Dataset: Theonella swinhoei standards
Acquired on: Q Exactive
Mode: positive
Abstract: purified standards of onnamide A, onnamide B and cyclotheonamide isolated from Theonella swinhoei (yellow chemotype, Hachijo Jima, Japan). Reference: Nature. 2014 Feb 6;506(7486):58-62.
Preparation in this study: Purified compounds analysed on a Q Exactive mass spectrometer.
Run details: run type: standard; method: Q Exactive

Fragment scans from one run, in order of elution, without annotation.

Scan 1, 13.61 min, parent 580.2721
77.0348 ... 4;
115.1224 ... 5;
122.8329 ... 5;
181.0850 ... 39;
279.1179 ... 6;
279.7299 ... 6;
306.2477 ... 6;
320.1440 ... 12;
321.1298 ... 81;
322.1317 ... 12;
338.1560 ... 25;
350.7002 ... 6;
351.1407 ... 22;
368.1667 ... 53;
369.1700 ... 8;
394.1461 ... 93;
395.1501 ... 12;
518.2349 ... 9;
548.2433 ... 100;
549.2494 ... 35;
550.2507 ... 6

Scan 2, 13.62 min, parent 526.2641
81.0701 ... 1;
92.0450 ... 2;
107.0858 ... 3;
125.0961 ... 6;
133.0642 ... 2;
135.0800 ... 12;
137.0962 ... 2;
149.0945 ... 1;
153.0906 ... 6;
163.0746 ... 3;
167.0697 ... 2;
181.0855 ... 100;
182.0892 ... 10;
198.1119 ... 26;
199.1149 ... 2;
266.1379 ... 9;
280.1571 ... 2;
284.1477 ... 2;
298.1640 ... 15;
340.6814 ... 1;
376.3528 ... 2;
445.8798 ... 2

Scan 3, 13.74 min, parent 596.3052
69.0342 ... 3;
77.8960 ... 2;
93.0703 ... 2;
95.0859 ... 3;
102.1289 ... 2;
107.0851 ... 3;
111.0805 ... 3;
125.0959 ... 3;
135.0802 ... 12;
139.0755 ... 2;
153.0904 ... 10;
163.0748 ... 4;
180.1021 ... 3;
181.0854 ... 100;
182.0884 ... 4;
198.1121 ... 35;
199.1160 ... 3;
410.1798 ... 3;
532.2485 ... 10;
564.2730 ... 2;
573.0043 ... 2

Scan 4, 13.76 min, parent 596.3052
71.0194 ... 2;
83.0858 ... 2;
92.0462 ... 4;
95.0857 ... 2;
107.0854 ... 3;
123.0801 ... 2;
125.0958 ... 3;
129.0380 ... 2;
135.0801 ... 15;
153.0910 ... 4;
163.0748 ... 3;
181.0856 ... 100;
182.0892 ... 11;
194.0811 ... 2;
198.1123 ... 24;
199.1137 ... 3;
337.1608 ... 4;
370.1823 ... 4;
408.1623 ... 3;
410.1776 ... 3;
532.2471 ... 4

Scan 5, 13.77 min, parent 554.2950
95.0493 ... 2;
107.0857 ... 3;
109.0653 ... 2;
122.0176 ... 2;
125.0957 ... 3;
135.0805 ... 14;
139.0748 ... 2;
153.0905 ... 7;
155.0952 ... 2;
163.0749 ... 9;
177.1251 ... 2;
180.1009 ... 4;
181.0854 ... 100;
182.0889 ... 4;
198.1122 ... 33;
276.1563 ... 2;
294.1675 ... 4;
312.1803 ... 2

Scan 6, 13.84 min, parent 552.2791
95.0858 ... 4;
107.0858 ... 4;
109.0649 ... 2;
111.0803 ... 3;
125.0960 ... 8;
135.0802 ... 16;
137.0959 ... 3;
139.0752 ... 3;
153.0906 ... 9;
163.0751 ... 10;
180.1012 ... 13;
181.0856 ... 100;
182.0890 ... 4;
192.1016 ... 4;
198.1123 ... 33;
292.1546 ... 11;
307.1500 ... 3;
310.1638 ... 3;
354.1866 ... 2;
380.1662 ... 3;
534.2667 ... 8;
552.2795 ... 3

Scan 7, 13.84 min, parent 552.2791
95.0858 ... 8;
107.0857 ... 4;
109.0651 ... 2;
125.0959 ... 8;
133.0645 ... 2;
135.0803 ... 10;
139.0753 ... 2;
152.1063 ... 3;
153.0905 ... 11;
155.1059 ... 2;
163.0737 ... 5;
167.1056 ... 2;
180.1015 ... 11;
181.0856 ... 100;
182.0887 ... 11;
192.1011 ... 3;
198.1118 ... 26;
199.1157 ... 2;
288.9818 ... 2;
292.1522 ... 2;
312.1790 ... 3;
354.1887 ... 4

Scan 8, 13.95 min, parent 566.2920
53.9987 ... 1;
92.0399 ... 5;
104.1071 ... 10;
203.1102 ... 2;
213.2333 ... 2;
239.0109 ... 2;
286.1375 ... 2;
307.1509 ... 45;
308.1537 ... 4;
337.1607 ... 17;
354.1859 ... 3;
380.1672 ... 62;
381.1712 ... 14;
472.3086 ... 2;
534.2661 ... 100;
535.2706 ... 25

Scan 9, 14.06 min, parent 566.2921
94.0886 ... 2;
134.9527 ... 2;
136.8604 ... 2;
181.0856 ... 3;
307.1506 ... 52;
308.1540 ... 8;
337.1596 ... 13;
338.1637 ... 3;
344.8587 ... 2;
354.1869 ... 8;
380.1669 ... 62;
381.1713 ... 14;
382.1701 ... 3;
534.2659 ... 100;
535.2698 ... 34;
536.2716 ... 10

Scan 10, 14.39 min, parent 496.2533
85.0654 ... 2;
107.0857 ... 4;
121.0652 ... 2;
123.0811 ... 2;
125.0960 ... 4;
135.0804 ... 14;
142.0503 ... 2;
153.0905 ... 8;
155.1063 ... 4;
163.0747 ... 4;
177.9279 ... 2;
180.1011 ... 10;
181.0855 ... 100;
182.0887 ... 9;
191.1060 ... 2;
192.1009 ... 4;
198.1118 ... 37;
199.1160 ... 3;
267.1210 ... 4;
268.1533 ... 20;
286.1632 ... 3;
316.1751 ... 9

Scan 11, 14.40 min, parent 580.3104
82.8730 ... 2;
109.0643 ... 2;
109.8546 ... 2;
121.0650 ... 2;
125.0959 ... 3;
135.0800 ... 17;
137.0598 ... 2;
137.0959 ... 2;
153.0908 ... 10;
163.0750 ... 10;
181.0855 ... 100;
182.0892 ... 11;
195.9640 ... 2;
198.1122 ... 28;
224.1727 ... 2;
302.9005 ... 2;
320.1853 ... 3;
321.1657 ... 2;
548.2812 ... 10

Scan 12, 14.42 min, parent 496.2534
70.0303 ... 2;
83.0860 ... 2;
92.0461 ... 3;
95.0853 ... 2;
107.0853 ... 4;
125.0962 ... 8;
135.0803 ... 16;
142.0496 ... 2;
153.0905 ... 12;
155.1066 ... 3;
163.0750 ... 7;
180.1017 ... 8;
181.0854 ... 100;
182.0889 ... 13;
192.1008 ... 3;
198.1120 ... 36;
199.1153 ... 4;
267.1212 ... 4;
268.1538 ... 19;
269.1566 ... 3;
286.1628 ... 3;
316.1730 ... 8

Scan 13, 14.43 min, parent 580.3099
71.0653 ... 2;
95.0861 ... 2;
107.0855 ... 2;
118.0252 ... 2;
125.0961 ... 9;
135.0802 ... 13;
147.0799 ... 2;
163.0750 ... 4;
181.0855 ... 100;
182.0893 ... 17;
198.1118 ... 17;
199.1148 ... 3;
239.2571 ... 2;
284.7334 ... 2;
320.1854 ... 2;
321.1659 ... 4;
392.1729 ... 3;
394.1822 ... 3;
548.2820 ... 14;
549.2814 ... 4

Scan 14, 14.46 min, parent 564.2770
86.0966 ... 2;
92.0395 ... 4;
104.1071 ... 35;
124.9993 ... 3;
181.0851 ... 2;
184.0731 ... 9;
191.1034 ... 3;
304.8107 ... 1;
305.1350 ... 70;
306.1383 ... 11;
322.1615 ... 2;
335.1447 ... 18;
336.1504 ... 3;
352.1701 ... 5;
378.1507 ... 44;
379.1541 ... 9;
492.7384 ... 1;
502.2397 ... 2;
502.4629 ... 2;
532.2501 ... 100;
533.2540 ... 30;
534.2601 ... 2

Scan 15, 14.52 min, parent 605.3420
77.9416 ... 3;
83.0859 ... 3;
93.0703 ... 3;
95.0856 ... 5;
107.0856 ... 5;
119.0856 ... 3;
121.0646 ... 4;
125.0961 ... 3;
131.0858 ... 4;
133.0646 ... 4;
135.0801 ... 15;
141.9566 ... 3;
153.0903 ... 6;
163.0747 ... 14;
181.0855 ... 100;
182.0886 ... 11;
198.1110 ... 14;
328.1899 ... 16;
434.3630 ... 6;
551.2017 ... 4;
551.6760 ... 3

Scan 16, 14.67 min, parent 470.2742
107.0856 ... 3;
109.1012 ... 2;
114.0552 ... 1;
125.0958 ... 5;
127.1112 ... 1;
135.0805 ... 9;
135.1166 ... 1;
153.0907 ... 6;
163.0755 ... 3;
181.0856 ... 100;
182.0892 ... 11;
182.1539 ... 2;
192.1379 ... 1;
193.1222 ... 1;
198.1124 ... 16;
199.1154 ... 2;
210.1487 ... 6;
228.1582 ... 5

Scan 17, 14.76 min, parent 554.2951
69.0340 ... 3;
95.0862 ... 4;
111.0803 ... 3;
125.0595 ... 5;
125.0959 ... 4;
135.0802 ... 13;
153.0906 ... 3;
180.1012 ... 12;
181.0853 ... 100;
182.0893 ... 10;
192.1012 ... 4;
198.1118 ... 47;
268.1429 ... 3;
277.1418 ... 4;
294.1681 ... 5;
312.1797 ... 10;
326.1941 ... 5;
338.8829 ... 3;
384.2057 ... 3

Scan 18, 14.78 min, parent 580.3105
79.0549 ... 3;
90.0994 ... 2;
92.0461 ... 8;
109.0652 ... 2;
113.0839 ... 3;
118.0335 ... 2;
135.0803 ... 12;
137.0959 ... 3;
153.0912 ... 5;
163.0747 ... 5;
180.1014 ... 4;
181.0854 ... 100;
182.0889 ... 9;
198.1122 ... 30;
264.7054 ... 3;
285.9481 ... 3;
319.1501 ... 5;
546.2651 ... 5;
547.2693 ... 4

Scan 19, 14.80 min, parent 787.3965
77.0956 ... 4;
86.0968 ... 7;
136.0367 ... 26;
184.0729 ... 100;
238.9483 ... 4;
291.2440 ... 4;
329.3966 ... 4;
382.1966 ... 14;
383.1809 ... 30;
384.1835 ... 7;
402.1971 ... 4;
431.2032 ... 14;
456.1942 ... 16;
462.2078 ... 19;
496.2231 ... 12;
504.2521 ... 4;
537.2819 ... 6;
566.3030 ... 7;
580.2850 ... 7;
610.2953 ... 76;
611.2990 ... 23;
642.3142 ... 4

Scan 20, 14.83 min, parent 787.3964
70.8833 ... 5;
86.0969 ... 6;
92.0461 ... 11;
136.0368 ... 26;
184.0729 ... 100;
188.0338 ... 5;
248.0860 ... 5;
300.8217 ... 6;
382.1952 ... 10;
383.1799 ... 18;
401.1919 ... 11;
430.2161 ... 6;
431.2079 ... 8;
456.1987 ... 9;
462.2087 ... 9;
537.2786 ... 9;
566.3060 ... 7;
580.2867 ... 9;
600.1319 ... 6;
610.2989 ... 54;
611.2991 ... 34;
757.0013 ... 6

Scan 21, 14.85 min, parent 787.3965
70.9737 ... 3;
86.0967 ... 8;
93.8788 ... 3;
136.0366 ... 22;
184.0731 ... 100;
382.1948 ... 6;
383.1819 ... 22;
401.1901 ... 4;
431.2042 ... 5;
496.2272 ... 5;
566.3077 ... 7;
580.2858 ... 8;
581.2789 ... 5;
610.3000 ... 49;
611.2971 ... 14

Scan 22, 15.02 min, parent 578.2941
74.0883 ... 3;
95.0858 ... 4;
107.0852 ... 3;
119.0853 ... 3;
125.0959 ... 7;
135.0805 ... 13;
147.0798 ... 4;
149.0599 ... 3;
153.0903 ... 12;
163.0747 ... 12;
180.1012 ... 4;
181.0854 ... 100;
182.0889 ... 12;
198.1121 ... 30;
199.1155 ... 3;
319.1504 ... 55;
320.1537 ... 6;
349.1612 ... 16;
392.1674 ... 61;
393.1692 ... 5;
546.2656 ... 69;
547.2692 ... 30

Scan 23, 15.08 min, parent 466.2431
107.0857 ... 1;
125.0958 ... 5;
135.0803 ... 13;
153.0906 ... 6;
155.1053 ... 2;
163.0750 ... 4;
181.0856 ... 100;
182.0889 ... 12;
198.1124 ... 5;
238.1418 ... 1

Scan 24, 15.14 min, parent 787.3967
60.0815 ... 2;
86.0969 ... 10;
124.9997 ... 5;
136.0365 ... 11;
184.0730 ... 100;
382.1963 ... 7;
383.1818 ... 12;
400.2095 ... 2;
413.1903 ... 2;
430.2188 ... 5;
452.2418 ... 2;
456.1980 ... 8;
457.2025 ... 1;
462.2089 ... 3;
495.2452 ... 5;
496.2308 ... 8;
580.2854 ... 3;
581.2891 ... 2;
610.2969 ... 26;
611.2996 ... 13;
679.3588 ... 2;
723.3419 ... 3

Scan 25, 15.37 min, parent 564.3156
79.0548 ... 1;
81.0703 ... 2;
86.0969 ... 2;
95.0858 ... 3;
104.1072 ... 18;
107.0854 ... 4;
109.0651 ... 2;
111.0808 ... 1;
124.9995 ... 1;
125.0960 ... 6;
135.0802 ... 14;
139.0752 ... 1;
153.0909 ... 9;
163.0745 ... 6;
181.0855 ... 100;
182.0891 ... 10;
184.0730 ... 4;
198.1120 ... 23;
199.1147 ... 3;
286.1782 ... 1;
304.1900 ... 4;
322.1997 ... 2

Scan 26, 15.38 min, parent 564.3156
81.0704 ... 2;
83.0860 ... 2;
95.0858 ... 3;
104.1072 ... 16;
107.0857 ... 5;
109.0651 ... 2;
119.0858 ... 2;
123.0808 ... 2;
125.0960 ... 6;
135.0802 ... 12;
137.0959 ... 2;
138.0908 ... 2;
153.0906 ... 8;
163.0749 ... 8;
181.0855 ... 100;
182.0890 ... 13;
184.0732 ... 3;
198.1121 ... 22;
199.1150 ... 3;
286.1784 ... 2;
304.1905 ... 3;
322.2006 ... 2

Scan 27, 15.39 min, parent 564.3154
79.0545 ... 2;
81.0703 ... 1;
95.0856 ... 1;
104.1074 ... 10;
107.0856 ... 5;
109.1009 ... 1;
119.0857 ... 1;
125.0961 ... 6;
131.0852 ... 1;
135.0802 ... 13;
137.0959 ... 2;
145.0656 ... 1;
153.0907 ... 9;
163.0749 ... 6;
181.0856 ... 100;
182.0888 ... 11;
184.0723 ... 3;
198.1121 ... 20;
199.1154 ... 1;
286.1779 ... 1;
304.1903 ... 5;
322.1986 ... 1

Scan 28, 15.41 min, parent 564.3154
79.0547 ... 2;
83.0858 ... 2;
95.0861 ... 1;
104.1069 ... 8;
107.0490 ... 1;
107.0856 ... 2;
109.0645 ... 1;
123.0800 ... 1;
125.0958 ... 7;
135.0800 ... 10;
142.0500 ... 1;
153.0907 ... 9;
161.0979 ... 1;
163.0746 ... 5;
181.0855 ... 100;
182.0891 ... 11;
184.0717 ... 2;
198.1119 ... 23;
233.1534 ... 1;
300.0131 ... 1;
304.1907 ... 5;
322.2010 ... 1

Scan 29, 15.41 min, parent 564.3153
81.0700 ... 1;
91.0546 ... 1;
95.0856 ... 2;
104.1069 ... 9;
107.0855 ... 3;
111.0805 ... 1;
119.0856 ... 2;
123.0804 ... 2;
125.0960 ... 6;
135.0803 ... 14;
137.0954 ... 1;
142.0497 ... 2;
153.0904 ... 7;
163.0748 ... 7;
181.0856 ... 100;
182.0893 ... 13;
198.1121 ... 20;
199.1150 ... 2;
304.1900 ... 2;
322.1990 ... 1;
336.2147 ... 2;
431.3132 ... 1

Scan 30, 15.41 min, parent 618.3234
152.0127 ... 3;
312.1945 ... 3;
359.1819 ... 89;
360.1841 ... 16;
376.2054 ... 4;
389.1908 ... 4;
424.3633 ... 4;
432.1972 ... 16;
433.2026 ... 5;
486.9392 ... 3;
538.2753 ... 3;
556.2877 ... 5;
586.2970 ... 100;
587.2998 ... 39;
588.3015 ... 3;
615.0997 ... 3;
615.4058 ... 3

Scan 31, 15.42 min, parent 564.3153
69.0704 ... 1;
91.0536 ... 1;
92.0461 ... 3;
95.0858 ... 2;
104.1073 ... 13;
107.0855 ... 2;
125.0959 ... 7;
135.0802 ... 18;
137.0594 ... 1;
153.0910 ... 10;
163.0748 ... 7;
181.0855 ... 100;
182.0892 ... 11;
184.0727 ... 2;
198.1124 ... 19;
199.1163 ... 2;
243.0712 ... 1;
304.1906 ... 3;
326.0338 ... 2;
336.2135 ... 2;
359.8077 ... 1;
548.5192 ... 2

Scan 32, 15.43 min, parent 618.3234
69.0632 ... 3;
162.0907 ... 4;
221.0521 ... 3;
301.9088 ... 4;
359.1816 ... 77;
360.1850 ... 15;
376.2070 ... 5;
389.1918 ... 4;
432.1970 ... 21;
586.2971 ... 100;
587.2990 ... 31

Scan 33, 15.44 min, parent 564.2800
79.0545 ... 2;
81.0702 ... 2;
86.0968 ... 2;
95.0857 ... 3;
104.1071 ... 16;
105.0701 ... 2;
107.0857 ... 4;
109.0649 ... 2;
119.0855 ... 2;
121.0646 ... 2;
125.0959 ... 6;
135.0802 ... 13;
137.0957 ... 2;
153.0906 ... 8;
163.0749 ... 6;
181.0854 ... 100;
182.0889 ... 11;
184.0728 ... 4;
198.1120 ... 24;
199.1152 ... 2;
304.1890 ... 5;
322.2000 ... 3

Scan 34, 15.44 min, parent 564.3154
55.0057 ... 1;
69.0703 ... 2;
81.0705 ... 1;
81.8796 ... 1;
104.1072 ... 22;
113.9597 ... 1;
125.0960 ... 6;
135.0802 ... 15;
142.0495 ... 1;
153.0907 ... 8;
163.0748 ... 8;
181.0855 ... 100;
182.0894 ... 11;
184.0728 ... 5;
198.1120 ... 23;
199.1135 ... 2;
239.8869 ... 1;
304.1888 ... 3;
322.1984 ... 2;
395.6520 ... 2;
520.3286 ... 1

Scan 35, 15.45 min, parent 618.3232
71.9840 ... 3;
79.0417 ... 3;
159.9781 ... 3;
181.0845 ... 4;
311.1720 ... 4;
359.1816 ... 77;
360.1845 ... 11;
389.1900 ... 6;
432.1980 ... 14;
581.6375 ... 4;
586.2975 ... 100;
587.3020 ... 33

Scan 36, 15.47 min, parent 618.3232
202.1886 ... 4;
358.0958 ... 4;
359.1815 ... 72;
360.1861 ... 13;
389.1920 ... 8;
432.1974 ... 18;
586.2974 ... 100;
587.3032 ... 37

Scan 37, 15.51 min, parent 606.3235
69.9941 ... 2;
181.0858 ... 6;
220.8253 ... 3;
233.1510 ... 5;
246.1001 ... 3;
347.1812 ... 71;
348.1861 ... 12;
377.1929 ... 21;
394.2171 ... 5;
420.1976 ... 37;
574.2973 ... 100;
575.3011 ... 39

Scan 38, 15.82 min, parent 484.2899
56.9474 ... 1;
75.0445 ... 2;
81.0700 ... 2;
83.0858 ... 2;
85.9437 ... 1;
95.0860 ... 2;
107.0858 ... 2;
125.0959 ... 7;
135.0800 ... 8;
139.0749 ... 2;
153.0909 ... 7;
154.0857 ... 2;
163.0747 ... 2;
181.0855 ... 100;
182.0892 ... 14;
198.1119 ... 18;
224.1648 ... 6;
242.1749 ... 6;
313.2693 ... 2;
409.1069 ... 2

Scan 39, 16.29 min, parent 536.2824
58.9405 ... 1;
60.0450 ... 1;
64.0676 ... 1;
74.0217 ... 1;
79.0544 ... 2;
104.1071 ... 3;
135.0802 ... 2;
180.1020 ... 3;
181.0854 ... 6;
220.0931 ... 2;
277.1400 ... 27;
278.1431 ... 2;
290.3368 ... 2;
294.1667 ... 6;
307.1506 ... 7;
324.1768 ... 8;
350.1562 ... 53;
351.1590 ... 11;
432.7775 ... 1;
474.2417 ... 2;
504.2549 ... 100;
505.2579 ... 31

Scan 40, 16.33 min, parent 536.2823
50.9069 ... 2;
59.9692 ... 2;
92.0383 ... 4;
104.1073 ... 5;
130.8255 ... 2;
141.8829 ... 2;
151.9333 ... 2;
158.9237 ... 2;
178.8000 ... 2;
181.0851 ... 5;
256.0326 ... 2;
277.1397 ... 27;
278.1433 ... 4;
294.1665 ... 3;
307.1505 ... 5;
324.1771 ... 9;
345.2793 ... 2;
350.1564 ... 44;
351.1596 ... 9;
504.2556 ... 100;
505.2592 ... 28

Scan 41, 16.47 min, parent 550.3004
83.0857 ... 3;
107.0855 ... 2;
121.0647 ... 7;
123.0797 ... 2;
125.0961 ... 6;
135.0807 ... 11;
136.0823 ... 1;
137.0960 ... 2;
139.0748 ... 1;
153.0906 ... 7;
167.1072 ... 2;
181.0857 ... 100;
182.0891 ... 8;
198.1119 ... 27;
272.1641 ... 2;
274.1787 ... 1;
290.1734 ... 6;
308.1846 ... 5

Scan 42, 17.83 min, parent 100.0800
58.0295 ... 3;
59.0611 ... 100;
60.0451 ... 12;
69.0341 ... 2

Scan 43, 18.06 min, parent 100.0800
58.0294 ... 4;
59.0611 ... 100;
60.0451 ... 13;
69.0342 ... 2

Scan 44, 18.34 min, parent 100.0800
58.0295 ... 3;
59.0611 ... 100;
60.0451 ... 12;
69.0342 ... 2

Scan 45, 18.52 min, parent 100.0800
58.0295 ... 3;
59.0611 ... 100;
60.0451 ... 12;
69.0340 ... 1

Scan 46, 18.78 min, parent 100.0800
58.0294 ... 2;
59.0611 ... 100;
60.0451 ... 11;
69.0341 ... 1

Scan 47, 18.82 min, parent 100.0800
58.0295 ... 2;
59.0611 ... 100;
60.0451 ... 10;
69.0341 ... 2

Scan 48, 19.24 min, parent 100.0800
58.0294 ... 2;
59.0611 ... 100;
60.0450 ... 10;
69.0341 ... 1

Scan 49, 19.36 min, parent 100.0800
58.0294 ... 2;
59.0610 ... 100;
60.0450 ... 10;
69.0341 ... 1

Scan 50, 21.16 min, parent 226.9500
59.0610 ... 3;
81.0704 ... 1;
84.0448 ... 1;
90.9770 ... 100;
95.0859 ... 4;
109.1015 ... 3;
124.0869 ... 12;
125.0709 ... 22;
175.1477 ... 1;
207.1850 ... 18;
208.1886 ... 4;
225.1963 ... 5

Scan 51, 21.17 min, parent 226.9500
59.0610 ... 3;
90.9770 ... 100;
95.0858 ... 3;
124.0869 ... 12;
125.0708 ... 18;
207.1850 ... 12;
208.1879 ... 3;
225.1951 ... 1

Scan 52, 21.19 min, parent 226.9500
59.0611 ... 1;
90.9771 ... 100;
95.0859 ... 1;
124.0871 ... 7;
125.0710 ... 14;
167.0809 ... 1;
207.1852 ... 11;
208.1883 ... 1;
225.1950 ... 2

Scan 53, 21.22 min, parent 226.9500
59.0612 ... 2;
81.0701 ... 1;
83.0861 ... 1;
84.0449 ... 1;
90.9771 ... 100;
95.0857 ... 4;
124.0869 ... 9;
125.0709 ... 17;
126.0746 ... 1;
175.1474 ... 1;
207.1852 ... 11;
208.1871 ... 1;
225.1956 ... 1

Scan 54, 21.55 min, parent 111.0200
72.9378 ... 2;
77.9992 ... 5;
86.0067 ... 6;
87.0044 ... 100;
88.0047 ... 15;
89.0022 ... 7;
96.0096 ... 20;
97.0098 ... 16;
98.0074 ... 5;
108.9584 ... 1;
109.0760 ... 7

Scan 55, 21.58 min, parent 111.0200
70.0653 ... 2;
72.9376 ... 1;
77.9993 ... 3;
86.0068 ... 2;
87.0044 ... 100;
88.0046 ... 33;
89.0023 ... 14;
96.0097 ... 20;
97.0098 ... 29;
98.0074 ... 14;
106.0146 ... 2;
107.0124 ... 2;
108.9586 ... 2;
109.0761 ... 6

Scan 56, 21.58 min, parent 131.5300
77.9992 ... 8;
78.9993 ... 3;
79.9971 ... 1;
85.0398 ... 2;
86.0068 ... 4;
87.0044 ... 100;
88.0046 ... 81;
89.0023 ... 35;
96.0096 ... 12;
97.0098 ... 55;
98.0075 ... 27;
99.0135 ... 2;
100.0145 ... 3;
101.0117 ... 2;
106.0149 ... 4;
111.0204 ... 1;
112.9668 ... 2;
113.9637 ... 23;
115.9641 ... 14;
116.9721 ... 4;
117.9595 ... 5;
118.9671 ... 2

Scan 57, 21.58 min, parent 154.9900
58.0658 ... 23;
72.9378 ... 7;
79.9971 ... 7;
81.0702 ... 3;
89.0024 ... 100;
90.0010 ... 18;
91.0011 ... 6;
98.0075 ... 91;
99.0062 ... 25;
100.0062 ... 3;
101.0111 ... 33;
102.0107 ... 6;
107.0127 ... 10;
110.0167 ... 10;
112.0180 ... 15;
113.9640 ... 15;
117.9596 ... 20;
118.9672 ... 3;
119.9570 ... 3;
131.9739 ... 7;
135.9697 ... 11;
140.9754 ... 13

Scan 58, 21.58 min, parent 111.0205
72.9377 ... 4;
77.9992 ... 6;
83.0945 ... 3;
87.0044 ... 100;
88.0046 ... 76;
89.0025 ... 23;
90.0012 ... 4;
96.0096 ... 24;
96.0677 ... 3;
97.0098 ... 83;
98.0075 ... 37;
99.0064 ... 6;
106.0146 ... 3

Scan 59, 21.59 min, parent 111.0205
62.9518 ... 2;
72.9376 ... 1;
77.9990 ... 4;
86.0066 ... 4;
87.0044 ... 100;
88.0046 ... 54;
89.0022 ... 28;
96.0096 ... 18;
97.0098 ... 60;
98.0074 ... 24;
106.0146 ... 3

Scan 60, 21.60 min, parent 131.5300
77.9991 ... 4;
78.9992 ... 4;
85.0401 ... 2;
86.0068 ... 3;
87.0044 ... 77;
88.0046 ... 100;
89.0023 ... 47;
96.0097 ... 13;
97.0098 ... 96;
98.0075 ... 38;
100.0146 ... 5;
101.0120 ... 3;
106.0150 ... 8;
107.0126 ... 4;
109.0192 ... 2;
111.0204 ... 3;
112.9670 ... 2;
113.9637 ... 16;
115.9642 ... 21;
116.9721 ... 6;
117.9596 ... 8;
118.9680 ... 2

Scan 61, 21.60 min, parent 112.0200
77.9992 ... 6;
87.0044 ... 100;
88.0046 ... 81;
89.0024 ... 58;
90.0010 ... 9;
96.0096 ... 21;
97.0098 ... 78;
98.0076 ... 31;
99.0062 ... 4;
110.0714 ... 5

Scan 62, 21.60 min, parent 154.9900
58.0658 ... 12;
72.9377 ... 4;
79.9969 ... 4;
89.0024 ... 74;
90.0012 ... 16;
91.0007 ... 5;
98.0076 ... 100;
99.0064 ... 21;
100.0061 ... 10;
101.0113 ... 33;
102.0103 ... 5;
107.0129 ... 11;
110.0163 ... 12;
112.0181 ... 14;
113.9635 ... 7;
117.9597 ... 15;
118.9676 ... 3;
119.9572 ... 4;
131.9741 ... 5;
135.9701 ... 10;
140.9751 ... 11;
142.9729 ... 4

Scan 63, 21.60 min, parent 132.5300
77.9993 ... 1;
78.9992 ... 4;
79.9970 ... 2;
87.0045 ... 38;
88.0046 ... 100;
89.0023 ... 48;
90.0010 ... 6;
96.0097 ... 5;
97.0098 ... 94;
98.0075 ... 44;
99.0062 ... 6;
100.0146 ... 3;
101.0112 ... 3;
106.0151 ... 8;
107.0127 ... 6;
111.0202 ... 2;
113.9638 ... 10;
115.9642 ... 21;
116.9722 ... 6;
117.9596 ... 10;
118.9677 ... 3;
119.9569 ... 1
